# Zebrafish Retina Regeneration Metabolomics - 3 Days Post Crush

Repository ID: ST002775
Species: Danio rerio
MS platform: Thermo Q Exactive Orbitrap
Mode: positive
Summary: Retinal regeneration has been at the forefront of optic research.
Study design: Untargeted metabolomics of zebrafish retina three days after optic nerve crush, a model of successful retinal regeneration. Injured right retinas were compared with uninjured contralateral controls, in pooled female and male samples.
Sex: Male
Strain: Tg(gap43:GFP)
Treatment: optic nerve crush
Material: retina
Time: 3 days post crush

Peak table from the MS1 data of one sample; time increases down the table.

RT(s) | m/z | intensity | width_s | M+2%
548 | 132.077 | 1.1e6 | 17 | -
548 | 651.106 | 2.2e5 | 16 | -
548 | 258.110 | 1.5e5 | 10 | -
551 | 326.057 | 3.3e5 | 22 | -
552 | 345.030 | 1.6e5 | 20 | -
555 | 104.107 | 2.9e5 | 18 | -
558 | 84.960 | 2.4e6 | 31 | -
559 | 167.013 | 2.8e6 | 35 | -
559 | 143.997 | 1.8e6 | 31 | -
559 | 214.918 | 9.5e5 | 25 | -
559 | 232.928 | 5.6e5 | 26 | -
559 | 255.944 | 4.1e5 | 25 | -
559 | 129.979 | 2.3e5 | 27 | -
559 | 273.955 | 2.2e5 | 24 | -
559 | 136.931 | 2.1e5 | 52 | -
560 | 282.905 | 5.2e5 | 35 | -
560 | 195.968 | 2.9e5 | 49 | -
560 | 208.039 | 2.2e5 | 48 | -
562 | 185.023 | 2.1e5 | 35 | -
563 | 350.892 | 2.0e5 | 38 | -
563 | 284.899 | 1.6e5 | 28 | -
563 | 266.889 | 1.6e5 | 35 | -
565 | 177.958 | 4.3e5 | 63 | -
565 | 300.915 | 2.1e5 | 35 | -
567 | 152.947 | 4.9e5 | 119 | -
567 | 218.984 | 1.8e5 | 52 | -
571 | 198.085 | 1.6e5 | 84 | -
576 | 204.919 | 2.9e5 | 118 | -
580 | 222.929 | 1.6e5 | 118 | -
582 | 205.138 | 4.0e5 | 129 | -
583 | 226.900 | 1.9e5 | 115 | -
588 | 178.059 | 7.8e5 | 81 | -
597 | 298.187 | 6.1e5 | 29 | -
597 | 184.069 | 2.2e5 | 14 | -
607 | 134.081 | 2.7e5 | 73 | -
608 | 268.026 | 2.7e5 | 55 | -
609 | 181.139 | 4.7e5 | 90 | -
609 | 277.141 | 1.6e5 | 75 | -
611 | 146.982 | 1.6e5 | 42 | -
615 | 367.139 | 4.6e5 | 35 | -
617 | 222.029 | 3.6e5 | 43 | -
617 | 389.121 | 2.4e5 | 32 | -
618 | 184.069 | 3.0e5 | 21 | -
620 | 121.966 | 2.0e5 | 163 | -
620 | 184.077 | 1.9e5 | 38 | -
622 | 326.014 | 2.9e5 | 88 | -
624 | 228.037 | 2.9e5 | 76 | -
627 | 184.069 | 2.2e5 | 34 | -
630 | 206.152 | 7.6e5 | 35 | -
630 | 146.165 | 4.6e5 | 57 | -
633 | 206.654 | 1.9e5 | 32 | -
649 | 176.128 | 6.8e5 | 72 | -
653 | 220.934 | 3.7e5 | 125 | -
657 | 288.922 | 2.7e5 | 102 | -
670 | 226.951 | 2.6e5 | 40 | -
677 | 90.977 | 3.1e5 | 68 | -
678 | 164.930 | 8.9e5 | 43 | -
678 | 262.907 | 2.8e5 | 37 | -
679 | 142.948 | 1.3e6 | 51 | -
679 | 200.975 | 3.4e5 | 15 | -
684 | 84.081 | 3.4e6 | 9 | -
684 | 130.159 | 5.3e5 | 29 | -
685 | 122.097 | 3.6e6 | 6 | -
685 | 135.102 | 3.0e6 | 5 | -
685 | 344.058 | 4.8e5 | 52 | -
685 | 320.933 | 1.9e5 | 27 | -
685 | 298.951 | 1.7e5 | 30 | -
686 | 200.974 | 4.3e5 | 7 | -
686 | 366.040 | 2.4e5 | 38 | -
698 | 223.063 | 2.6e5 | 21 | -
699 | 221.153 | 3.1e5 | 19 | -
699 | 297.082 | 2.8e5 | 22 | -
699 | 83.061 | 2.7e5 | 26 | -
702 | 135.102 | 3.5e6 | 20 | -
705 | 114.066 | 1.7e6 | 231 | -
707 | 137.107 | 1.5e5 | 21 | -
718 | 135.102 | 3.6e6 | 4 | -
724 | 137.107 | 1.9e5 | 28 | -
741 | 137.107 | 1.9e5 | 5 | -
751 | 122.097 | 2.7e6 | 5 | -
754 | 137.107 | 1.8e5 | 12 | -
762 | 137.107 | 1.8e5 | 4 | -
768 | 124.087 | 2.7e6 | 81 | -
770 | 108.081 | 3.0e6 | 15 | -
777 | 149.117 | 6.6e5 | 377 | -
778 | 137.107 | 2.0e5 | 25 | -
794 | 163.133 | 5.3e5 | 147 | -
806 | 130.159 | 3.4e6 | 18 | -
811 | 137.107 | 1.9e5 | 29 | -
814 | 149.117 | 6.6e5 | 4 | -
821 | 149.117 | 6.4e5 | 7 | -
821 | 163.133 | 5.0e5 | 15 | -
829 | 149.117 | 6.2e5 | 9 | -
829 | 163.133 | 5.3e5 | 19 | -
830 | 150.128 | 2.3e6 | 34 | -
833 | 137.107 | 1.9e5 | 12 | -
840 | 137.107 | 1.9e5 | 12 | -
842 | 149.117 | 6.3e5 | 26 | -
852 | 122.094 | 3.5e5 | 9 | -
856 | 163.133 | 5.1e5 | 16 | -
859 | 137.107 | 2.0e5 | 13 | -
864 | 163.133 | 5.2e5 | 6 | -
877 | 150.128 | 2.8e6 | 48 | -
877 | 137.107 | 2.2e5 | 8 | -
878 | 163.133 | 5.0e5 | 15 | -
884 | 137.107 | 2.0e5 | 12 | -
897 | 163.133 | 4.9e5 | 8 | -
